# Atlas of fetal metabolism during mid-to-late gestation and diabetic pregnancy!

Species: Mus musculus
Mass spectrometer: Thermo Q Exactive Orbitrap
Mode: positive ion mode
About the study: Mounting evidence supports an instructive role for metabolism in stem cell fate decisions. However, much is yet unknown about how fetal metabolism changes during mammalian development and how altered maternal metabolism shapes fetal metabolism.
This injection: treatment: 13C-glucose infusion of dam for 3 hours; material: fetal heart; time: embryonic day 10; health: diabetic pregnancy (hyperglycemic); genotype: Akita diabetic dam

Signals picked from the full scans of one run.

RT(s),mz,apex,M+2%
1005,219.9708,6.0e3,-
1008,212.1261,4.9e4,-
1008,273.9595,2.1e4,-
1008,212.1162,1.9e4,-
1008,247.9825,1.1e4,-
1008,251.9777,7.4e3,-
1008,377.9254,7.2e3,-
1008,353.9257,5.9e3,-
1012,260.9973,9.6e3,-
1012,156.0026,7.6e3,-
1012,351.9367,6.2e3,-
1012,211.1693,5.9e3,-
1012,374.9028,5.4e3,-
1015,209.0691,9.0e3,-
1015,139.0753,6.4e3,-
1015,420.8815,5.7e3,-
1015,123.0072,5.0e3,-
1015,101.0601,5.0e3,-
1019,274.9435,7.5e3,-
1019,176.1280,5.0e3,-
1019,244.2267,4.8e3,-
1022,212.1755,2.1e4,-
1022,215.9733,1.7e4,-
1022,212.0487,9.4e3,-
1022,254.0632,7.3e3,-
1022,450.0099,6.2e3,-
1025,137.9838,3.6e4,-
1025,196.9668,8.8e3,-
1025,239.9638,7.3e3,-
1025,138.0549,5.9e3,-
1025,162.0453,5.3e3,-
1025,213.0645,5.0e3,-
1028,180.0443,3.6e4,-
1028,122.0064,3.2e4,-
1028,219.9827,3.2e4,-
1028,199.9959,1.9e4,-
1028,200.1643,1.3e4,-
1028,173.0168,1.1e4,-
1028,216.1594,6.3e3,-
1028,198.9054,6.3e3,-
1028,160.1080,5.2e3,-
1032,119.0397,7.1e4,-
1032,163.0293,7.9e3,-
1035,212.0127,3.8e4,-
1035,298.9145,5.9e3,-
1035,222.9461,5.9e3,-
1035,174.0760,4.9e3,-
1039,142.0055,2.9e4,-
1039,195.9827,2.2e4,-
1039,238.8983,1.3e4,-
1039,178.9686,1.2e4,-
1039,356.0053,1.1e4,-
1039,340.0284,7.9e3,-
1039,272.2580,5.5e3,-
1039,129.0659,5.4e3,-
1039,278.9276,5.2e3,-
1039,122.9699,4.9e3,-
1042,213.0943,3.3e4,-
1042,239.9320,1.7e4,-
1042,212.1389,1.5e4,-
1042,340.9148,1.1e4,-
1042,96.9577,9.9e3,-
1042,145.0188,9.6e3,-
1042,195.9771,6.8e3,-
1042,126.0527,6.8e3,-
1042,334.0481,6.7e3,-
1045,142.9480,1.3e5,-
1045,162.9289,3.2e4,-
1045,218.9483,3.1e4,-
1045,136.9498,2.0e4,-
1045,222.9206,2.0e4,-
1045,296.9256,1.5e4,-
1045,198.9616,1.3e4,-
1045,220.9371,1.2e4,-
1045,376.0170,1.2e4,-
1045,362.8974,1.0e4,-
1045,306.9280,8.2e3,-
1045,242.9197,7.5e3,-
1045,200.9507,7.4e3,-
1045,300.9101,7.3e3,-
1045,214.9390,6.9e3,-
1045,161.9987,6.5e3,-
1045,380.0207,6.1e3,-
1045,260.9115,5.8e3,-
1045,281.9449,5.2e3,-
1045,137.0808,5.0e3,-
1045,118.0057,4.9e3,-
1049,164.9299,1.4e5,-
1049,186.9439,7.5e4,14
1049,140.9714,6.8e4,-
1049,120.9724,4.3e4,-
1049,203.9556,3.2e4,-
1049,212.0578,2.8e4,-
1049,228.9507,2.5e4,-
1049,182.0236,2.3e4,-
1049,244.9022,1.6e4,-
1049,264.9333,1.2e4,-
1049,260.8796,1.1e4,-
1049,215.0761,1.1e4,-
1049,284.9200,1.0e4,-
1049,280.9108,9.8e3,-
1049,262.9380,9.5e3,-
1049,328.9097,8.7e3,-
1049,284.8882,7.7e3,-
1049,252.0250,6.9e3,-
1049,240.9429,6.3e3,-
1049,188.0270,5.9e3,-
1052,202.9215,8.3e4,-
1052,226.9362,6.2e4,-
1052,484.8947,5.8e4,-
1052,186.9118,5.7e4,-
1052,206.9433,5.4e4,-
1052,292.9077,5.2e4,-
1052,268.8929,5.1e4,-
1052,180.9638,3.4e4,-
1052,166.0461,3.2e4,-
1052,204.9225,2.8e4,-
1052,250.9328,2.8e4,-
1052,362.0225,2.2e4,-
1052,340.0407,2.0e4,-
1052,184.9200,1.9e4,-
1052,248.9119,1.3e4,-
1052,424.0230,1.3e4,-
1052,250.8915,1.2e4,-
1052,228.9337,9.5e3,-
1052,328.8841,8.5e3,-
1052,202.0684,7.6e3,-
1055,226.9041,5.9e4,-
1055,266.8965,3.8e4,-
1055,312.9068,3.0e4,-
1055,308.8848,2.7e4,-
1055,398.8723,2.5e4,-
1055,464.8440,2.2e4,-
1055,374.8566,2.1e4,-
1055,356.8966,1.9e4,-
1055,414.8490,1.4e4,-
1055,332.8679,9.6e3,-
1055,168.0436,5.2e3,-
1059,444.8503,1.5e4,-
1059,159.1015,7.0e3,-
1059,121.0190,6.8e3,-
1063,79.0218,1.7e5,-
1066,89.1078,1.4e5,-
1066,216.0662,1.8e4,-
1073,124.0969,3.7e4,-
1076,89.1078,1.4e5,-
1079,70.3155,1.5e5,-
1082,166.9747,5.3e4,-
1085,168.9377,3.8e5,-
1085,158.1651,3.1e5,-
1085,79.6470,2.8e5,-
1085,168.9351,2.1e5,-
1085,256.0584,1.1e5,-
1085,74.9809,8.8e4,-
1085,73.7599,6.5e4,-
1089,168.8872,3.4e5,-
1089,874.3037,1.9e5,-
1089,354.8948,1.9e5,-
1089,393.8629,1.5e5,-
1089,168.9157,1.5e5,-
1089,401.8977,1.4e5,-
1089,234.8218,1.2e5,-
1089,273.9518,1.1e5,-
1089,413.8585,1.0e5,-
1089,75.2005,1.0e5,-
1089,357.9080,9.2e4,-
1089,466.8312,8.6e4,-
1089,82.0893,7.1e4,-
1089,433.8822,5.9e4,-
1089,106.9734,4.3e4,-
1092,128.9468,3.9e5,-
1092,804.7569,3.7e5,-
1092,634.8200,3.4e5,-
1092,644.3395,3.3e5,-
1092,128.9326,3.2e5,-
1092,475.8732,3.1e5,-
1092,790.3215,2.9e5,-
1092,896.2863,2.6e5,-
1092,420.8662,2.2e5,-
1092,560.3574,2.1e5,-
1092,190.9537,2.0e5,-
1092,209.9722,1.9e5,-
1092,463.8981,1.8e5,-
1092,802.7823,1.6e5,-
1092,687.8012,1.6e5,-
1092,435.8543,1.5e5,-
1092,253.9314,1.5e5,-
1092,729.7921,1.4e5,-
1092,823.2944,1.4e5,-
1092,958.2861,1.2e5,-
1092,254.9321,1.1e5,-
1092,693.8624,1.0e5,-
1092,666.3209,1.0e5,-
1092,441.9160,1.0e5,-
1092,708.3121,8.9e4,-
1092,95.8672,8.7e4,-
1092,168.9291,8.7e4,-
1092,715.8447,8.1e4,-
1092,85.5339,7.7e4,-
1092,74.2288,7.5e4,-
1092,274.7891,7.5e4,-
1092,105.1986,6.6e4,-
1092,319.0484,5.4e4,-
1092,268.8934,4.5e4,-
1095,317.9155,3.9e5,-
1095,749.8017,3.8e5,-
1095,770.3124,3.5e5,-
1095,128.9434,3.4e5,-
1095,833.7840,3.4e5,-
1095,88.9784,3.0e5,-
1095,234.9050,3.0e5,-
1095,77.2047,2.9e5,-
1095,885.2955,2.8e5,-
1095,234.8781,2.8e5,-
1095,854.2946,2.7e5,-
1095,999.7757,2.5e5,-
1095,72.7582,2.4e5,-
1095,969.2771,2.4e5,-
1095,488.8679,2.3e5,-
1095,832.3131,2.2e5,-
1095,98.3097,2.0e5,-
1095,697.3208,1.9e5,-
1095,86.5359,1.8e5,-
1095,74.9814,1.8e5,-
1095,91.2863,1.7e5,-
1095,550.8370,1.7e5,-
1095,423.8794,1.6e5,-
1095,866.7571,1.6e5,-
1095,771.7826,1.3e5,-
1095,107.6409,1.3e5,-
1095,907.2770,1.3e5,-
1095,84.3127,1.3e5,-
1095,609.8803,1.3e5,-
1095,980.2671,1.3e5,-
1095,71.5370,1.3e5,-
1095,568.8738,1.2e5,-
1095,897.7572,1.1e5,-
1095,547.8803,1.1e5,-
1095,764.7371,1.1e5,-
1095,981.7374,1.0e5,-
1095,360.8774,1.0e5,-
1095,918.2673,1.0e5,-
1095,318.9581,9.6e4,-
1095,495.8823,9.5e4,-
1095,292.9204,9.2e4,-
1095,80.8682,9.2e4,-
1095,799.8276,8.8e4,-
1095,82.0268,8.5e4,-
1095,824.7629,8.5e4,-
1095,77.6430,8.0e4,-
1095,100.7520,7.9e4,-
1095,653.8443,7.6e4,-
1095,526.7511,7.2e4,-
1095,72.0814,4.7e4,-
1097,168.9385,3.9e5,-
1097,948.7635,3.9e5,-
1097,580.3662,3.6e5,-
1097,748.3304,3.4e5,-
1097,875.7749,3.0e5,-
1097,917.7655,3.0e5,-
1097,398.8847,2.8e5,-
1097,938.2766,2.4e5,-
1097,444.8728,2.3e5,-
1097,645.8104,2.3e5,-
1097,168.9732,2.2e5,-
1097,186.9564,2.0e5,-
1097,168.9555,2.0e5,-
1097,274.8941,2.0e5,-
1097,104.0086,1.8e5,-
1097,105.9878,1.8e5,-
1097,296.9001,1.8e5,-
1097,865.2853,1.7e5,-
1097,127.9695,1.6e5,-
1097,168.9766,1.6e5,-
1097,613.3389,1.6e5,-
1097,739.3122,1.6e5,-
1097,168.9314,1.5e5,-
1097,169.9798,1.5e5,-
1097,571.3484,1.4e5,-
1097,631.8625,1.3e5,-
1097,916.2950,1.2e5,-
1097,76.2026,1.2e5,-
1097,234.9681,1.1e5,-
1097,78.4259,1.1e5,-
1097,116.0820,1.0e5,-
1097,168.9633,1.0e5,-
1097,274.8856,1.0e5,-
1097,949.2675,1.0e5,-
1097,91.4207,9.3e4,-
1097,234.8940,8.8e4,-
1097,834.2857,8.7e4,-
1097,910.7199,8.2e4,-
1097,477.8452,8.0e4,-
1097,582.3387,7.6e4,-
1097,485.8799,6.3e4,-
1097,87.7571,5.8e4,-
1097,402.7937,5.4e4,-
1097,548.7260,5.3e4,-
1097,296.9872,4.9e4,-
1097,94.8652,4.7e4,-
1097,77.4238,4.5e4,-
1100,791.7927,3.6e5,-
1100,455.8638,3.4e5,-
1100,927.2863,3.3e5,-
1100,812.3044,3.1e5,-
1100,128.9450,2.6e5,-
1100,379.9159,2.3e5,-
1100,128.9737,2.1e5,-
1100,959.7576,1.9e5,-
1100,826.7380,1.9e5,-
1100,234.8235,1.9e5,-
1100,742.7558,1.8e5,-
1100,525.8988,1.8e5,-
1100,950.7392,1.7e5,-
1100,235.0146,1.7e5,-
1100,603.8187,1.7e5,-
1100,251.9440,1.6e5,-
1100,886.7633,1.5e5,-
1100,297.0557,1.4e5,-
1100,781.3037,1.4e5,-
1100,296.7823,1.4e5,-
1100,519.8372,1.3e5,-
1100,813.7744,1.3e5,-
1100,73.7602,1.2e5,-
1100,319.0534,1.2e5,-
1100,518.3661,1.2e5,-
1100,529.3574,1.1e5,-
1100,538.3751,1.1e5,-
1100,275.0313,1.1e5,-
1100,939.7483,1.1e5,-
1100,318.7495,9.7e4,-
1100,93.6440,9.5e4,-
1100,274.8897,8.3e4,-
1100,83.0915,7.5e4,-
1100,79.7242,6.9e4,-
1100,572.8211,6.7e4,-
1100,90.1996,6.5e4,-
1103,128.9635,3.9e5,-
1103,779.8320,3.9e5,-
1103,466.8551,3.3e5,-
1103,612.8685,3.0e5,-
1103,602.3481,2.8e5,-
1103,718.8009,2.7e5,-
1103,413.8729,2.6e5,-
1103,234.9591,2.3e5,-
1103,212.0325,2.2e5,-
1103,655.3299,2.0e5,-
1103,549.3661,1.8e5,-
1103,168.9608,1.6e5,-
1103,561.8277,1.5e5,-
1103,145.9799,1.1e5,-
1103,980.7685,9.1e4,-
1103,295.9336,8.9e4,-
1103,297.0514,6.5e4,-
1103,718.3318,6.2e4,-
1103,463.8719,5.6e4,-
1106,274.9617,1.3e5,-
1106,510.8507,8.7e4,-
1109,168.9517,3.2e5,-
1109,169.0031,2.4e5,-
1109,84.9636,9.4e4,-
1109,128.9805,5.3e4,-
1112,640.8332,3.5e5,-
1112,168.9683,3.2e5,-
1112,598.8423,2.9e5,-
1112,724.8157,2.7e5,-
1112,766.8065,2.4e5,-
1112,713.8240,2.3e5,-
1112,671.8330,2.2e5,-
1112,777.7974,2.1e5,-
1112,819.7876,1.9e5,-
1112,735.8058,1.8e5,-
1112,693.8153,1.8e5,-
1112,850.7891,1.8e5,-
1112,651.8244,1.7e5,-
1112,808.7984,1.7e5,-
1112,892.7804,1.5e5,-
1112,234.9543,1.5e5,-
1112,567.8420,1.3e5,-
1112,755.8158,1.3e5,-
1112,662.8151,1.0e5,-
1112,945.7631,9.5e4,-
1112,976.7626,8.0e4,-
1112,704.8061,7.8e4,-
1112,725.3170,7.2e4,-
1112,872.7708,6.3e4,-
1115,682.8244,3.4e5,-
1115,629.8422,2.5e5,-
1115,900.7672,2.2e5,-
1115,754.7840,2.1e5,-
1115,692.7840,2.0e5,-
1115,609.8334,1.7e5,-
1115,984.7490,1.6e5,-
1115,587.8515,1.3e5,-
1115,128.9755,1.3e5,-
1115,556.8511,1.2e5,-
1115,797.8071,1.1e5,-
1115,861.7800,1.0e5,-
1115,525.8512,8.1e4,-
1115,776.7658,7.3e4,-
